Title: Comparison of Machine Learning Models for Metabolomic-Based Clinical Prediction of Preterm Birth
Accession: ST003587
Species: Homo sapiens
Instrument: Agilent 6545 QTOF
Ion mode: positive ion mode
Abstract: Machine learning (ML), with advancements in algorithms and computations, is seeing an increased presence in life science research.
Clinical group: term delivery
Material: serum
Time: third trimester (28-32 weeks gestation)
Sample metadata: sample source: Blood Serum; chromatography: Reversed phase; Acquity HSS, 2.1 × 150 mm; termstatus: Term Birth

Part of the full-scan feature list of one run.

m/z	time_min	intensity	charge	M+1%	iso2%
265.104	4.67	8.1e2	-	-	-
673.381	4.67	7.7e2	-	-	-
385.242	4.67	6.8e2	-	-	-
641.892	4.67	5.1e2	-	-	-
212.098	4.67	5.0e2	-	-	-
129.091	4.67	4.6e2	-	-	-
623.354	4.67	4.2e2	-	-	-
89.940	4.67	3.5e2	-	-	-
234.120	4.67	3.4e2	-	-	-
263.125	4.67	3.3e2	-	-	-
183.063	4.68	1.8e3	-	-	-
205.044	4.68	7.7e2	-	-	-
120.531	4.68	5.5e2	-	-	-
307.100	4.68	4.3e2	-	-	-
679.388	4.68	3.9e2	-	-	-
987.571	4.68	3.4e2	-	-	-
233.115	4.69	1.2e3	-	-	-
694.893	4.69	5.2e2	-	-	-
400.220	4.69	4.5e2	-	-	-
286.237	4.69	9.9e2	-	-	-
720.412	4.69	7.6e2	-	-	-
369.198	4.69	4.9e2	-	-	-
653.381	4.69	3.6e2	-	-	-
283.151	4.70	1.5e3	-	-	-
273.129	4.70	6.1e2	-	-	-
670.882	4.70	5.4e2	-	-	-
615.347	4.70	5.2e2	-	-	-
699.440	4.71	7.2e2	1	41	-
622.355	4.71	6.7e2	-	-	-
189.051	4.71	5.6e2	-	-	-
350.726	4.71	4.3e2	-	-	-
842.476	4.71	3.9e2	-	-	-
285.005	4.71	3.4e2	-	-	-
137.054	4.71	3.4e2	-	-	-
229.107	4.71	1.8e3	-	-	-
261.157	4.71	1.5e3	-	-	-
217.143	4.71	1.2e3	-	-	-
531.801	4.71	7.3e2	2	63	-
143.118	4.71	5.4e2	-	-	-
112.534	4.71	5.3e2	-	-	-
283.007	4.71	3.7e2	-	-	-
916.516	4.71	3.7e2	-	-	-
239.176	4.71	3.4e2	-	-	-
471.737	4.71	3.4e2	-	-	-
289.102	4.71	3.4e2	-	-	-
131.001	4.71	3.3e2	-	-	-
775.444	4.72	1.2e3	2	58	-
719.910	4.72	1.1e3	-	-	-
163.549	4.72	1.0e3	-	-	-
169.086	4.72	7.9e2	-	-	-
250.144	4.72	7.4e2	-	-	-
959.554	4.72	6.4e2	1	57	-
727.410	4.72	5.8e2	-	-	-
805.960	4.72	5.6e2	-	-	-
671.382	4.72	4.6e2	2	103	-
291.080	4.72	4.3e2	-	-	-
734.421	4.72	4.1e2	-	-	-
728.413	4.72	1.1e3	2	76	-
211.131	4.72	7.7e2	-	-	-
737.438	4.72	4.2e2	-	-	-
223.111	4.72	4.2e2	-	-	-
270.138	4.72	3.4e2	-	-	-
750.426	4.73	6.3e2	2	80	-
782.946	4.73	4.9e2	2	112	-
735.920	4.73	3.7e2	-	-	-
564.356	4.73	3.6e2	-	-	-
810.506	4.73	3.4e2	-	-	-
708.916	4.73	3.3e2	2	76	-
783.947	4.73	1.2e3	2	73	-
238.180	4.73	1.0e3	-	-	-
103.054	4.73	9.9e2	-	-	-
806.460	4.73	5.4e2	2	50	-
697.425	4.73	4.8e2	-	-	-
727.909	4.73	4.2e2	-	-	-
615.849	4.73	4.2e2	-	-	-
357.117	4.73	3.7e2	-	-	-
364.221	4.73	3.6e2	-	-	-
219.099	4.74	1.9e3	-	-	-
350.225	4.74	7.8e2	-	-	-
679.886	4.74	5.0e2	2	75	-
838.978	4.74	4.3e2	-	-	-
839.481	4.74	9.6e2	2	89	-
678.396	4.74	8.4e2	-	-	-
782.450	4.74	5.0e2	-	-	-
172.133	4.74	4.7e2	-	-	-
279.120	4.74	4.3e2	-	-	-
238.112	4.74	3.8e2	-	-	-
830.476	4.75	1.2e3	2	84	-
774.942	4.75	1.1e3	-	-	-
861.493	4.75	6.3e2	2	72	-
279.096	4.75	5.6e2	-	-	-
790.455	4.75	4.5e2	-	-	-
216.100	4.76	8.7e2	-	-	-
726.415	4.76	6.0e2	2	69	-
677.397	4.76	2.0e3	-	-	-
789.462	4.76	7.2e2	-	-	-
733.423	4.76	4.8e2	-	-	-
657.588	4.76	4.7e2	2	117	-
626.375	4.76	3.6e2	-	-	-
168.138	4.77	2.2e3	-	-	-
253.140	4.77	1.1e3	-	-	-
592.345	4.77	7.8e2	1	44	-
427.741	4.77	5.7e2	-	-	-
416.750	4.77	5.2e2	2	66	-
424.732	4.77	4.3e2	-	-	-
576.349	4.77	3.8e2	-	-	-
329.156	4.77	9.2e2	-	-	-
587.335	4.77	7.8e2	2	71	-
643.370	4.77	5.7e2	-	-	-
838.480	4.77	5.5e2	-	-	-
236.125	4.77	4.5e2	-	-	-
405.759	4.78	8.3e2	-	-	-
251.125	4.78	2.2e3	-	-	-
218.115	4.78	1.3e3	-	-	-
657.841	4.78	6.2e2	-	-	-
845.489	4.78	4.2e2	-	-	-
888.515	4.78	3.6e2	-	-	-
834.498	4.79	1.8e3	1	26	-
121.088	4.79	9.1e2	-	-	-
391.192	4.79	5.8e2	-	-	-
289.160	4.79	5.3e2	-	-	-
281.099	4.79	3.7e2	-	-	-
776.448	4.79	3.7e2	-	-	-
261.069	4.79	3.5e2	-	-	-
231.099	4.79	3.3e2	-	-	-
239.089	4.79	2.1e3	-	-	-
209.114	4.79	2.0e3	-	-	-
179.068	4.79	1.0e3	-	-	-
126.592	4.79	5.7e2	-	-	-
221.078	4.79	3.9e2	-	-	-
131.001	4.79	3.5e2	-	-	-
788.466	4.80	1.1e3	-	-	-
781.949	4.80	5.0e2	-	-	-
82.022	4.80	4.0e2	-	-	-
895.015	4.81	8.3e2	1	51	-
642.870	4.81	7.4e2	-	-	-
122.096	4.81	4.7e2	-	-	-
790.953	4.81	4.0e2	2	114	-
281.134	4.81	3.4e2	-	-	-
189.049	4.81	3.3e2	-	-	-
161.057	4.81	1.3e3	-	-	-
887.013	4.81	5.7e2	-	-	-
698.905	4.81	5.3e2	-	-	-
824.475	4.81	3.9e2	-	-	-
684.852	4.81	3.7e2	2	131	-
211.143	4.82	1.4e3	-	-	-
942.045	4.82	7.4e2	-	-	-
753.938	4.82	6.3e2	2	103	-
528.319	4.82	5.0e2	-	-	-
406.260	4.82	4.4e2	-	-	-
902.020	4.82	3.8e2	-	-	-
256.123	4.82	3.3e2	-	-	-
895.516	4.82	7.9e2	-	-	-
917.028	4.82	3.9e2	2	135	-
539.811	4.82	3.7e2	-	-	-
66.004	4.82	3.7e2	-	-	-
429.268	4.82	3.6e2	-	-	-
638.383	4.82	3.5e2	-	-	-
272.185	4.83	1.8e3	-	-	-
165.089	4.83	1.4e3	-	-	-
580.344	4.83	9.6e2	1	35	-
886.010	4.83	8.1e2	2	118	-
950.548	4.83	7.7e2	2	87	-
242.211	4.83	5.4e2	-	-	-
837.484	4.83	4.9e2	2	98	-
894.015	4.83	4.7e2	-	-	-
685.102	4.83	4.6e2	-	-	-
260.139	4.83	4.0e2	-	-	-
110.059	4.83	3.9e2	-	-	-
941.544	4.83	8.5e2	-	-	-
698.404	4.83	8.0e2	-	-	-
972.561	4.83	4.9e2	-	-	-
846.988	4.83	4.0e2	-	-	-
490.282	4.83	3.8e2	-	-	-
318.165	4.84	1.1e3	2	40	-
461.794	4.84	4.9e2	-	-	-
203.067	4.84	4.9e2	-	-	-
127.538	4.84	4.7e2	-	-	-
242.107	4.84	4.6e2	-	-	-
483.275	4.84	1.4e3	2	58	-
613.339	4.84	1.2e3	1	34	-
233.114	4.84	5.4e2	-	-	-
455.261	4.84	4.8e2	-	-	-
949.548	4.84	4.7e2	2	80	-
224.126	4.84	4.5e2	-	-	-
421.239	4.85	1.9e3	1	20	-
538.809	4.85	1.4e3	2	65	-
191.068	4.85	1.3e3	-	-	-
297.180	4.85	1.2e3	-	-	-
958.574	4.85	9.5e2	-	-	-
201.112	4.85	4.3e2	-	-	-
902.522	4.85	4.2e2	-	-	-
901.523	4.85	3.9e2	-	-	-
151.075	4.85	3.3e2	-	-	-
809.471	4.86	6.4e2	-	-	-
973.063	4.86	3.9e2	-	-	-
946.565	4.86	3.6e2	-	-	-
472.283	4.86	7.8e2	-	-	-
247.055	4.86	5.9e2	-	-	-
97.065	4.86	4.4e2	-	-	-
